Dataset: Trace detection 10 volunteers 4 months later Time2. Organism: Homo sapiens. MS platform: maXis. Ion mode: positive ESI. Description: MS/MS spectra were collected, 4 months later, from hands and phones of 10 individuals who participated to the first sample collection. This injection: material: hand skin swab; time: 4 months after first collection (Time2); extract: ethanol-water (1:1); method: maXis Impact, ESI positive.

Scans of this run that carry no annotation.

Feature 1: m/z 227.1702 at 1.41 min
m/z|intensidade
112.9691|13
113.9634|12
114.0229|11
114.0910|100
115.0900|14
118.0858|16
138.0884|12
140.9955|12
145.9540|10
155.0664|12
161.9669|21
173.1298|11
177.1287|12
183.1147|33
184.9875|22
187.9657|12
191.1125|16
191.1868|13
195.1033|12
207.0684|12
207.1257|12
208.1380|11

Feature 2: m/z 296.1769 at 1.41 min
m/z|intensidade
97.0637|11
113.1278|11
136.0740|14
137.0939|17
165.0642|18
165.0914|14
182.0833|24
183.0589|11
183.0979|100
183.1279|18
184.0997|18
188.0215|12
212.0034|18
235.0291|12
237.1177|11
249.9627|14
253.0369|14
257.1374|11
272.9968|13
275.2639|15
281.1762|13
294.1844|12

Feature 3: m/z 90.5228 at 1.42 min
m/z|intensidade
77.9933|16
79.0156|100
88.0229|63

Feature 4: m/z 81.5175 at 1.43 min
m/z|intensidade
79.0181|100

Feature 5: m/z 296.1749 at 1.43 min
m/z|intensidade
106.0491|11
114.0889|11
139.0396|9
150.0786|13
167.0235|11
182.0764|8
183.0974|100
183.1333|9
184.0985|21
191.1786|9
196.0024|12
208.0893|12
219.1685|8
229.0719|13
233.0683|12
241.1804|9
249.9218|10
254.0550|12
255.1053|11
257.2498|16
257.2747|10
277.1214|8

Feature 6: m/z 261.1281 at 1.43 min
m/z|intensidade
86.0942|20
101.0630|11
112.9924|12
114.0877|19
130.0467|18
132.0997|13
143.1030|19
148.0883|12
155.0763|18
188.0734|12
193.0157|15
197.9997|15
198.1089|16
199.0597|16
209.0752|14
221.0790|11
237.0166|17
237.0532|13
243.0329|18
245.0750|11
253.0211|18
261.1310|100

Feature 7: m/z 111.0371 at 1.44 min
m/z|intensidade
79.0151|81
87.0052|54
88.0216|80
90.0103|68
91.0271|100
97.0030|64
97.0265|43
99.0147|48
100.0094|65
102.0277|29
103.8491|15
109.0210|25
111.0376|49

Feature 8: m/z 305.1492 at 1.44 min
m/z|intensidade
86.0960|69
111.1195|82
177.0572|73
181.0626|72
189.1203|58
192.0795|60
194.0845|65
206.1445|76
209.1587|55
211.0540|65
219.0566|69
221.0228|62
236.0891|63
246.9918|64
263.0852|56
270.1303|55
274.9767|67
278.1741|74
281.0561|100
283.0382|63
301.0521|88
303.2870|77

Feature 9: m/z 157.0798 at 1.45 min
m/z|intensidade
97.0657|8
106.9939|19
111.0796|14
113.9826|8
116.9703|12
118.0469|12
124.9990|6
128.9641|10
130.0149|8
132.0768|10
133.9752|10
136.0356|12
140.1070|7
147.0318|12
151.0260|10
154.9252|9
157.0822|100

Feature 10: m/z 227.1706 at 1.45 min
m/z|intensidade
83.0251|11
97.0637|11
97.9639|11
114.0909|100
127.9715|10
136.0711|10
139.9822|12
144.9709|12
145.9262|12
149.0587|11
152.0624|11
163.9333|13
181.0251|17
183.1077|10
186.9559|11
192.0215|15
203.9895|13
206.0901|15
209.0492|11
219.1773|13
221.9736|10
227.1738|15

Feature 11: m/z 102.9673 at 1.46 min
m/z|intensidade
79.0160|66
84.9579|57
85.0576|31
88.0216|100
97.0245|30

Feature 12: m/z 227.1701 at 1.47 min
m/z|intensidade
114.0913|100
115.0884|57
121.1002|33
123.0794|37
133.9752|29
143.9542|28
143.9996|31
155.9997|27
160.0728|27
161.9693|25
162.9893|25
183.1116|71
184.9812|29
186.9533|27
195.1145|30
203.0418|30
209.0896|26
209.1270|47
209.1630|45
209.9971|27
211.1089|39
224.0869|29

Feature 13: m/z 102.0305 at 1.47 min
m/z|intensidade
79.0160|100
80.0188|14
80.0352|16
84.9596|34
88.0212|77
91.0219|12
91.9352|6
92.1261|2
97.0283|56
100.0317|29

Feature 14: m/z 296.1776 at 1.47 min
m/z|intensidade
86.0960|12
97.1088|10
97.9875|11
116.0015|10
123.0353|10
168.9686|8
182.0817|15
183.0980|100
184.1024|16
185.0749|10
186.0780|10
194.9926|8
207.0627|9
217.1314|8
257.0640|8
257.1852|13
257.2524|14
258.0381|10
274.0567|10
275.0598|11
277.0598|10
279.1375|8

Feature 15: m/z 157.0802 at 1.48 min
m/z|intensidade
100.9830|53
112.0761|47
115.9660|56
116.9789|50
124.9679|43
130.9994|43
134.9838|30
136.9331|42
139.9893|45
141.0888|40
145.0619|59
146.9594|28
152.9940|47
155.0267|38
157.0824|100

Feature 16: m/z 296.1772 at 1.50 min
m/z|intensidade
86.0953|9
114.0930|16
167.0749|11
183.0986|100
184.0996|18
184.1180|8
185.1235|10
197.9883|9
198.0191|7
199.1719|7
208.0834|8
212.9694|7
216.0544|9
217.0228|9
217.0697|8
229.1169|7
232.9163|8
234.0232|9
237.0869|10
239.2338|19
257.2447|8
277.1160|9

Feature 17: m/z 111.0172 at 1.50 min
m/z|intensidade
78.0073|15
79.0195|54
86.9327|25
87.0033|94
88.0242|46
91.0286|100
96.9931|21
97.0245|48
99.0106|41
100.0097|37
109.0399|46
111.0187|39

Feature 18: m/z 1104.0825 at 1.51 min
m/z|intensidade
181.0839|12
181.1241|7
182.1890|7
183.0975|100
184.0986|10
337.1041|13
500.1507|10
635.0767|8
667.0316|9
691.9220|11
713.8824|8
755.9185|9
775.4854|8
844.9630|12
891.6886|8
904.0032|9
921.9899|14
944.0572|10
977.9026|9
978.6496|8
1023.9210|8
1041.9332|11

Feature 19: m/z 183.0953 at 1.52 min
m/z|intensidade
97.9683|11
109.0651|4
113.9595|7
116.9726|3
117.9771|4
125.0345|4
129.0159|4
137.0331|6
141.0537|5
141.9573|10
142.0595|4
143.9562|3
151.0723|3
155.0726|4
159.9713|4
160.9829|4
161.9882|3
165.0854|5
167.0362|4
173.0859|5
181.0784|4
183.0988|100

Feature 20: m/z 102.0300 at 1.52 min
m/z|intensidade
79.0164|100
79.0920|4
82.0197|13
84.9556|11
88.0224|87
89.0234|12
91.0254|15
92.9934|7
96.0408|4
97.0267|28
97.1303|3
100.0294|13
102.0296|13

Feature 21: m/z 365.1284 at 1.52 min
m/z|intensidade
131.8480|40
145.1025|39
159.0971|42
183.0989|76
188.0703|63
205.0951|100
207.0954|46
209.1181|36
215.0597|33
229.0956|46
249.1546|36
250.0914|44
251.0889|68
252.1074|45
252.1351|34
283.0345|36
306.0936|36
321.1057|38
322.2311|36
334.0268|49
345.1946|40
347.1906|36

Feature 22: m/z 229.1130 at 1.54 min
m/z|intensidade
81.0744|25
114.0913|21
115.0964|48
118.0851|42
119.9727|20
135.9381|20
142.9839|21
146.9787|28
163.9435|21
163.9664|23
168.0100|21
168.1029|19
169.0849|19
171.0861|25
182.1031|19
183.1140|100
184.1219|22
185.0505|21
186.9792|20
198.1340|22
209.9710|22
210.0460|19

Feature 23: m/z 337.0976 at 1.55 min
m/z|intensidade
139.0465|49
139.1076|84
167.0389|69
179.9849|59
188.0706|79
206.0929|36
209.0521|83
223.0912|53
224.1166|53
225.1100|100
226.1023|49
244.1380|39
276.1296|63
279.0642|59
282.9878|47
291.9942|51
301.0416|69
316.1122|77
321.0535|57
322.9929|66
335.1666|43

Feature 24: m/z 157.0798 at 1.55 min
m/z|intensidade
97.9914|52
99.0404|38
106.9924|100
110.9726|46
117.9517|7
120.9798|51
126.0380|12
128.0142|42
132.0402|48
134.0373|47
139.1099|33
142.9863|62
155.0515|55

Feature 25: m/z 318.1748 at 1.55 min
m/z|intensidade
90.9774|45
115.0944|24
143.1185|27
146.0551|23
158.9065|19
175.9360|22
180.0596|25
188.0669|58
189.0736|22
197.0793|20
200.9905|19
205.0571|18
205.0965|100
207.0626|22
209.0636|24
216.0417|18
233.0530|21
242.8894|25
254.0033|23
258.1468|25
259.1070|31
292.0623|20

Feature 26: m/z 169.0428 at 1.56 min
m/z|intensidade
84.9566|50
86.9606|100
97.0657|61
109.0313|40
111.0146|33
117.9582|56
128.9527|79
129.0997|52
131.0016|84
131.9738|73
134.9398|62
138.0299|63
140.0457|66
141.0225|74
141.0840|48
146.0367|83
150.0931|55
150.9698|61
157.0803|60

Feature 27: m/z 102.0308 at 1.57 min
m/z|intensidade
79.0171|52
79.0638|3
80.0188|16
81.0117|14
82.0198|20
84.9567|15
88.0226|100
88.1133|4
90.9208|3
91.0278|33
91.9447|11
97.0263|67
99.0345|22
99.9815|7
100.0320|41

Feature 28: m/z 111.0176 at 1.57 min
m/z|intensidade
79.0159|48
87.0015|58
88.0049|42
88.0217|100
97.0086|55
97.0263|54
98.0013|47
99.0117|59
99.8661|9
100.0094|55
101.9353|25

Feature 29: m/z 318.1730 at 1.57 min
m/z|intensidade
118.0685|22
130.9516|17
146.0661|15
157.0854|18
170.0621|16
187.0703|20
188.0689|59
189.0655|29
198.0417|24
204.0580|17
205.0956|100
206.1005|29
212.1078|19
214.8587|17
215.0688|19
227.0551|23
259.1071|15
261.0714|19
262.8818|22
279.0278|17
295.7747|19
304.0639|15

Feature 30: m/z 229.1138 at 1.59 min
m/z|intensidade
84.0401|25
85.1017|35
97.9658|24
107.0784|23
114.0900|96
115.0947|29
116.0689|30
128.9505|26
133.0645|25
137.0869|22
166.0757|31
181.0518|22
183.1124|100
185.1236|22
185.1731|26
186.9206|22
186.9532|23
186.9750|40
188.0379|26
199.0596|23
202.0982|23
205.0982|25
